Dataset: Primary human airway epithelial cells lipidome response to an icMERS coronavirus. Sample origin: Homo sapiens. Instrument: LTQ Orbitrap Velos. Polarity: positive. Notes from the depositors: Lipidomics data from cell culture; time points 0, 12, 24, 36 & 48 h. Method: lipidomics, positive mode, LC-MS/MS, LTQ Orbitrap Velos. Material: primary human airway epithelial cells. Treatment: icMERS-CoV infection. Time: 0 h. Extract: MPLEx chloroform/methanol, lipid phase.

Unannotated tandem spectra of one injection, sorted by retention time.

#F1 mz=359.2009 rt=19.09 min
324.135(999), 281.104(456), 341.209(384), 303.105(302), 342.195(220), 241.120(156), 316.904(125), 153.101(113), 225.160(112), 323.237(66), 217.142(66), 255.119(62), 237.246(57), 224.127(55), 313.289(54), 299.203(47), 325.007(46), 239.113(45)

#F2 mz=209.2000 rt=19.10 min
191.090(999), 130.030(352), 149.044(336), 131.023(282), 166.982(223), 182.146(175), 181.136(113), 129.047(109), 135.108(87), 151.138(85), 153.142(70), 100.102(68), 139.154(67), 92.086(44)

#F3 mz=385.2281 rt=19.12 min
367.298(999), 159.105(248), 349.133(174), 307.164(141), 329.186(104), 313.000(69), 205.095(67), 247.241(62), 265.228(57), 325.277(49), 368.270(47), 167.028(46), 273.256(45), 245.212(44), 255.132(44), 347.073(43)

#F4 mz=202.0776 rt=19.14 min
184.159(999), 141.083(387), 142.075(370), 185.077(220), 161.063(85), 159.166(66), 158.166(65)

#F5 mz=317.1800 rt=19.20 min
118.081(999), 117.071(938), 119.055(295), 299.215(226), 194.105(169), 195.095(164), 193.090(97), 196.107(57), 197.181(45), 298.278(40)

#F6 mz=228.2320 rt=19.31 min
211.140(999), 193.174(887), 210.229(844), 175.132(331), 192.143(300), 168.214(203), 182.196(146), 129.163(86), 144.158(67), 224.095(60), 223.033(58), 111.120(53), 151.141(50), 153.128(49), 155.115(44), 96.003(44), 122.137(42), 158.178(42)

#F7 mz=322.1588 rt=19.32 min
305.227(999), 195.107(606), 245.131(469), 295.170(411), 217.113(346), 129.028(272), 105.047(166), 231.112(132), 219.095(102), 123.099(90), 287.323(88), 205.126(86), 167.045(86), 229.179(65), 206.990(56), 191.242(49), 91.041(45), 203.164(43)

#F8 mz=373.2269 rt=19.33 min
355.234(999), 253.172(481), 317.182(422), 295.089(402), 269.082(396), 193.081(311), 356.162(147), 345.273(90), 337.352(86), 105.040(82), 313.276(77), 331.162(73), 235.202(70), 271.188(62), 327.207(57), 255.174(56), 254.305(52), 167.083(49)

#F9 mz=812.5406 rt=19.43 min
725.712(999), 207.956(963), 605.658(901), 627.662(569), 714.679(389), 794.602(65), 725.035(47), 645.669(46)

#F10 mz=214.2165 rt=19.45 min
158.029(999), 196.108(873), 197.239(489), 168.121(163), 179.182(159), 154.953(103), 182.150(68), 137.850(64), 157.204(63), 114.106(62), 161.175(57), 128.120(45)

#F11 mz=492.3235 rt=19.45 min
133.086(999), 363.168(889), 117.070(751), 105.034(714), 372.165(505), 164.922(483), 184.073(472), 95.934(425), 321.228(409), 165.174(398), 99.045(395), 133.996(392), 116.013(390), 270.051(384), 97.064(375), 478.827(371), 209.965(360), 295.703(340)

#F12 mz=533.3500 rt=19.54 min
515.387(999), 413.225(513), 477.245(290), 516.446(194), 475.455(171), 392.411(166), 473.356(152), 514.581(126), 411.373(117), 487.486(115), 497.437(107), 397.272(100), 457.309(98), 399.210(81), 421.430(79), 524.852(77), 277.189(75), 195.085(74)

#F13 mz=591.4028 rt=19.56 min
533.359(999), 574.445(340), 573.543(96), 531.423(46)

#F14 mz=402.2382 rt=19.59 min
318.213(999), 384.358(586), 385.308(542), 383.342(224), 367.339(144), 283.314(139), 357.320(103), 373.433(79), 356.313(75), 342.285(69), 325.222(60), 319.143(58), 344.378(56), 374.323(53), 346.235(49), 393.284(43), 299.312(42)

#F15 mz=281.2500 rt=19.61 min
263.213(999), 245.189(414), 225.088(234), 207.056(123), 235.193(81), 165.163(70), 221.248(62), 253.206(61), 179.118(57), 151.094(52), 193.178(46), 123.117(46)

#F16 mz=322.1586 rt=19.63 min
304.306(999), 280.336(410), 266.243(279), 217.061(258), 305.222(255), 244.046(233), 314.135(216), 245.158(210), 224.208(178), 237.276(152), 107.083(146), 178.157(143), 251.103(140), 181.038(139), 139.163(131), 294.278(125), 135.027(123), 308.199(120)

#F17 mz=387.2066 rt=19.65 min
369.287(999), 331.137(894), 309.165(232), 269.059(201), 351.336(185), 327.324(154), 329.134(122), 359.296(102), 284.900(87), 341.327(86), 247.168(84), 370.285(82), 255.275(81), 346.249(76), 303.217(72), 265.184(71), 372.374(70), 345.334(63)

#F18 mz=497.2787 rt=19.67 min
441.239(999), 479.361(137), 442.177(64), 480.362(50)

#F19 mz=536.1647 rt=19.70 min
299.061(999), 281.051(544), 149.045(505), 415.036(456), 344.976(188), 359.028(160), 167.055(149), 221.084(99), 223.063(95), 184.073(87), 341.017(73), 239.095(67), 225.043(40)

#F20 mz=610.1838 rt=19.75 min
355.069(999), 285.009(371), 221.084(266), 299.061(244), 149.045(181), 239.095(174), 281.051(138), 400.984(119), 415.036(96), 418.994(91), 167.055(64), 344.976(57)

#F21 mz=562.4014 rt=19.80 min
545.509(999), 544.524(622), 475.375(130), 516.366(125), 527.402(121), 502.437(117), 526.519(116), 553.269(101), 442.238(97), 504.440(91), 503.399(90), 362.158(86), 519.393(82), 543.492(81), 463.357(81), 485.363(67), 367.143(57), 387.256(51)

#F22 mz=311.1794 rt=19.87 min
233.113(999), 205.034(231), 105.034(188), 207.051(188), 181.046(142), 167.016(117), 219.083(109), 293.202(75), 193.038(59)

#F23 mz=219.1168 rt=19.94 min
201.178(999), 163.195(575), 149.076(468), 123.151(454), 135.046(450), 178.057(330), 159.129(224), 177.169(195), 191.216(184), 141.127(149), 137.134(145), 145.161(140), 107.082(132), 183.110(85), 176.193(78), 157.205(74), 201.933(70), 97.102(53)

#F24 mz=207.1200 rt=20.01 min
129.036(999), 91.047(226), 189.118(106)

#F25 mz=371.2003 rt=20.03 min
315.098(999), 353.207(252), 301.070(129), 313.123(106), 199.016(93), 227.045(73), 197.014(57), 213.028(53), 354.238(50), 205.093(50), 211.079(50), 259.171(49), 105.030(42), 249.120(40)

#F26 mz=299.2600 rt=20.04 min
281.214(999), 263.216(690), 221.157(125), 199.123(99), 271.292(93), 245.298(80), 220.111(70), 225.167(65), 239.152(55), 253.226(54), 243.157(50), 211.138(46), 139.179(44), 169.140(44)

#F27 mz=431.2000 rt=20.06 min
385.177(999), 413.227(381), 237.052(331), 307.124(256), 353.168(247), 311.163(221), 117.028(207), 167.040(190), 327.116(167), 335.141(159), 207.042(139), 309.143(133), 231.074(115), 193.046(105), 320.910(95), 219.041(93), 275.069(73), 249.083(68)

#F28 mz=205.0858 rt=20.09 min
148.965(999), 135.071(425), 187.171(342), 163.076(312), 177.185(215), 109.090(186), 159.131(175), 163.994(151), 201.112(145), 200.126(140), 107.069(85), 197.148(81), 120.985(63), 146.895(45), 198.052(44)

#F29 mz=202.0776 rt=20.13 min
184.114(999), 141.073(506), 142.088(287), 185.086(240), 160.062(157), 160.941(58)

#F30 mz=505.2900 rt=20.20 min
487.340(999), 418.357(791), 449.238(466), 364.365(338), 447.356(265), 488.450(229), 283.095(213), 445.317(160), 477.164(110), 469.393(107), 363.348(103), 461.288(97), 463.209(97), 383.110(96), 385.277(91), 444.287(89), 281.066(86), 420.374(80)

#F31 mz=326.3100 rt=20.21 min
298.331(999), 183.055(720), 309.256(584), 308.230(470), 221.094(229), 248.197(163), 249.178(159), 105.135(141), 291.328(134), 231.218(112), 143.080(87), 223.208(85), 205.112(68), 290.260(67), 206.206(61), 222.017(61), 299.227(60), 266.182(57)

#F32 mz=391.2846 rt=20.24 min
373.288(999), 279.094(442), 148.998(412), 113.072(147), 166.964(94), 372.445(83), 321.211(82), 261.130(81), 374.266(74), 335.145(64), 71.054(44), 331.248(43)

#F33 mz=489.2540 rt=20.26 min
471.248(999), 472.394(174), 433.187(152), 429.287(132), 453.266(104), 461.231(102), 443.404(98), 349.323(79), 401.059(78), 369.245(74), 351.222(73), 457.306(71), 413.421(70), 353.367(68), 454.318(67), 431.380(62), 367.211(57), 383.233(53)

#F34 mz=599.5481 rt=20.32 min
487.466(999), 460.442(602), 486.493(106), 488.504(61), 348.277(59), 581.403(44), 461.482(42)

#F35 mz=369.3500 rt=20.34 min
351.234(999), 291.143(684), 313.175(268), 352.271(180), 309.223(106), 327.191(85), 249.096(82), 247.250(71), 235.102(68), 323.277(48), 161.085(45)

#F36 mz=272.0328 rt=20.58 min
167.993(999)

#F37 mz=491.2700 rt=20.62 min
184.013(999), 473.321(723), 435.211(328), 474.359(128), 433.015(111), 455.331(102), 341.150(94), 353.213(94), 359.257(77), 472.681(72), 431.319(66), 369.249(64), 445.403(46), 459.277(45), 403.042(44), 417.259(42)

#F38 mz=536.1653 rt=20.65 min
299.061(999), 281.051(515), 149.045(489), 415.036(417), 344.976(211), 167.055(156), 359.028(155), 221.084(106), 223.063(93), 341.017(63), 239.095(62)

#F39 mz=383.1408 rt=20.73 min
365.334(999), 337.299(255), 323.339(107), 327.180(107), 364.353(104), 245.244(98), 305.155(95), 366.347(76), 355.386(70), 257.209(62), 263.217(58), 261.262(54), 271.333(49), 273.329(44), 287.217(43)

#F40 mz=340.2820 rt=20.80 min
322.264(999), 298.335(470), 323.355(173), 220.240(102), 281.296(83), 282.340(77), 262.216(73), 219.256(73), 105.137(66), 294.296(52), 304.298(47), 248.230(43), 236.179(43), 324.779(41)

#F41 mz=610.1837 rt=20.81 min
355.069(999), 285.009(270), 221.084(229), 299.061(229), 239.094(171), 149.045(159), 281.051(115), 415.035(100), 400.984(97), 418.995(76), 184.073(72), 167.055(56), 344.976(50)

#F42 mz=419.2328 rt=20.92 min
363.160(999), 401.297(802), 402.267(125), 123.082(94), 383.306(82), 299.233(80), 293.220(79), 297.137(77), 275.114(69), 361.255(67), 315.103(66), 283.296(62), 359.234(61), 373.374(57), 384.287(57), 265.176(57), 345.259(54), 181.059(50)

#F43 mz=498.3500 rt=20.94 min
184.073(999), 104.107(537), 185.077(393), 186.077(304), 105.110(161), 480.334(159)

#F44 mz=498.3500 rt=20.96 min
480.366(999), 479.368(213), 184.034(195), 185.010(103), 104.099(54), 186.063(53), 478.355(45), 481.282(44)

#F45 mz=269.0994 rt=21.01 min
251.203(999), 233.246(478), 237.280(160), 151.097(85), 109.066(68), 155.116(67), 252.182(62), 137.154(61), 149.166(57), 135.140(51), 193.205(48), 211.206(46), 95.098(42), 223.200(42), 209.218(42), 185.199(40)

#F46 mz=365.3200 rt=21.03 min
347.266(999), 213.081(667), 253.130(659), 255.159(650), 309.215(468), 201.082(427), 203.109(404), 227.102(384), 283.182(369), 191.120(368), 241.130(363), 161.096(350), 269.170(330), 281.128(326), 175.094(284), 252.138(280), 199.089(269), 187.133(260)

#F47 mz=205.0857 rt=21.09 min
149.053(999), 135.152(446), 187.190(182), 201.124(148), 121.114(115), 158.990(104), 199.856(70), 145.160(64), 188.223(52)

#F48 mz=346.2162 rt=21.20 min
207.108(999), 311.217(872), 328.287(161), 208.071(139), 233.136(114), 131.033(75), 329.248(56), 310.373(41)

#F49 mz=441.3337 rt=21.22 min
423.311(999), 321.225(321), 424.282(221), 337.236(200), 363.326(172), 385.308(166), 405.421(120), 395.351(119), 383.352(114), 315.194(103), 323.154(95), 283.229(93), 432.802(88), 319.108(86), 269.144(80), 413.199(75), 367.345(74), 193.152(73)

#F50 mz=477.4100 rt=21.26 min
419.312(999), 421.311(282), 420.296(103), 459.395(96), 460.392(46)

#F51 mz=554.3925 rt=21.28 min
511.280(999), 496.399(680), 537.457(481), 536.422(298), 512.278(153), 413.304(151), 163.967(111), 508.414(108), 519.476(75), 465.415(48), 509.464(42)

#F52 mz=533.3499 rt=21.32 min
392.287(999), 193.101(472), 105.033(141), 391.283(122), 421.178(90), 205.101(66), 115.054(51)

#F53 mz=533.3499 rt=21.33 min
392.305(999), 313.105(169), 391.293(116), 413.191(111), 193.050(105), 515.270(94), 477.413(52)

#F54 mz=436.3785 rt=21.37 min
418.343(999), 419.355(494), 401.315(196), 390.337(106), 427.687(103), 383.452(102), 393.343(95), 380.460(92), 241.166(82), 373.437(78), 239.206(76), 321.163(74), 318.111(65), 323.183(65), 391.229(55), 264.245(51), 316.242(49), 376.335(49)

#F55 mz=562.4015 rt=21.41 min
544.403(999), 503.377(691), 545.316(332), 504.461(279), 543.378(193), 527.422(168), 526.399(163), 502.398(162), 442.270(156), 184.089(151), 486.333(148), 475.365(114), 506.408(107), 458.264(92), 505.735(87), 310.103(77), 517.566(69), 441.306(69)

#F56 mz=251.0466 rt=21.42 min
233.152(999), 145.095(141), 209.177(134), 123.060(109), 181.122(90), 109.128(80), 167.132(76), 191.070(75), 223.102(59), 179.189(58), 193.197(47), 129.154(44), 175.192(41)

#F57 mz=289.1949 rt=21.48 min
211.149(999), 185.137(805), 171.120(611), 271.239(375), 219.143(351), 205.086(322), 233.140(290), 119.072(278), 157.099(233), 159.150(185), 143.053(184), 131.096(174), 145.092(170), 105.049(153), 270.299(139), 169.111(137), 91.077(120), 197.172(118)

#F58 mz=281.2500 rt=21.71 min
263.212(999), 245.216(263), 207.158(225), 235.191(182), 206.089(105), 225.176(104), 161.068(80), 193.232(71), 179.201(69), 151.112(67), 111.082(66), 205.219(66), 221.215(63), 223.162(61), 169.133(61), 239.179(50), 264.094(50), 189.150(47)

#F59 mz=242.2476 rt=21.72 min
224.095(999), 225.232(540), 200.232(311), 182.157(244), 207.222(226), 183.157(181), 242.248(118), 206.186(116), 186.131(115), 111.072(74), 130.159(60), 102.083(58), 178.140(56), 199.073(45), 139.967(43)

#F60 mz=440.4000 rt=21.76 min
422.416(999), 387.434(801), 369.414(378), 385.426(85), 423.335(66), 367.410(51), 404.414(50), 420.505(46)

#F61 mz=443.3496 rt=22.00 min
425.284(999), 323.168(394), 397.188(353), 387.226(158), 339.137(150), 426.328(141), 321.083(113), 385.302(89), 383.362(81), 365.171(78), 192.997(75), 219.155(69), 407.359(62), 207.151(60), 415.250(56), 307.292(54), 313.198(54), 369.346(49)

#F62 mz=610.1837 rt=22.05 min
355.070(999), 285.009(285), 299.061(231), 221.084(221), 184.073(164), 149.045(162), 239.095(160), 281.051(131), 415.036(102), 400.984(99), 418.995(78), 167.055(51), 344.976(49)

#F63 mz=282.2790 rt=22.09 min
264.255(999), 252.239(745), 265.243(684), 253.233(277), 211.252(131), 247.248(118), 121.057(106), 95.089(86), 266.227(83), 135.093(79), 81.002(68), 123.085(49), 93.130(48), 149.124(46), 137.123(45), 97.087(44)

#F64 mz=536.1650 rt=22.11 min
299.061(999), 281.050(556), 149.045(502), 415.035(452), 344.976(217), 167.055(160), 359.028(157), 223.063(104), 221.084(100), 239.094(77), 341.017(64)

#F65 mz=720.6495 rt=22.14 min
184.073(999), 282.279(168), 283.019(158), 644.263(93), 104.107(57), 703.259(54), 250.179(49), 461.324(45), 133.085(42)

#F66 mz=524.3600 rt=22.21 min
506.424(999), 184.048(182), 463.251(111), 185.028(59), 507.530(51), 505.429(43)

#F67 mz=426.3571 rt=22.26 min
367.275(999), 426.362(829), 409.309(524), 408.270(321), 283.202(286), 297.167(262), 265.194(246), 269.144(169), 311.296(158), 381.286(127), 247.174(115), 366.179(104), 255.168(96), 157.013(69), 368.209(68), 241.150(64), 390.285(56), 322.074(49)

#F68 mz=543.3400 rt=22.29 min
525.454(999), 526.466(524), 485.319(414), 487.321(235), 508.376(197), 507.446(172), 480.450(158), 535.102(141), 483.280(138), 467.507(135), 365.431(128), 456.426(124), 465.268(123), 251.165(116), 325.138(112), 524.504(103), 405.434(99), 443.425(98)

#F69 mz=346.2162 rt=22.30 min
207.099(999), 311.156(995), 328.305(256), 233.135(98), 329.199(89), 268.160(78), 283.265(67), 206.090(59), 131.074(54), 207.835(46), 205.193(46)

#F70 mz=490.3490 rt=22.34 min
472.389(999), 473.397(639), 455.358(281), 434.369(278), 352.305(185), 413.113(145), 227.237(138), 432.458(128), 430.318(82), 371.205(78), 368.383(73), 301.235(69), 383.682(69), 458.436(67), 265.194(63), 471.577(62), 384.320(60), 445.400(58)

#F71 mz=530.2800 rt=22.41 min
487.276(999), 163.980(143), 484.321(133), 389.288(81), 485.366(60), 441.243(44)

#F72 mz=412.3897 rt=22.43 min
395.232(999), 394.346(783), 335.126(733), 374.291(471), 321.137(368), 307.113(359), 348.334(341), 349.331(250), 317.112(154), 309.190(125), 334.267(118), 366.370(103), 377.156(102), 322.117(101), 245.148(96), 376.250(95), 352.257(89), 308.091(87)

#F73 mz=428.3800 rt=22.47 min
411.318(999), 410.312(988), 318.877(794), 341.087(729), 270.246(387), 308.328(269), 369.446(244), 368.313(230), 324.079(216), 372.054(200), 269.201(187), 316.278(182), 209.001(181), 393.324(161), 285.243(148), 309.142(146), 311.186(135), 105.066(132)

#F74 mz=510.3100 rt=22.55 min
369.331(999), 367.331(224), 368.361(187), 492.407(82)
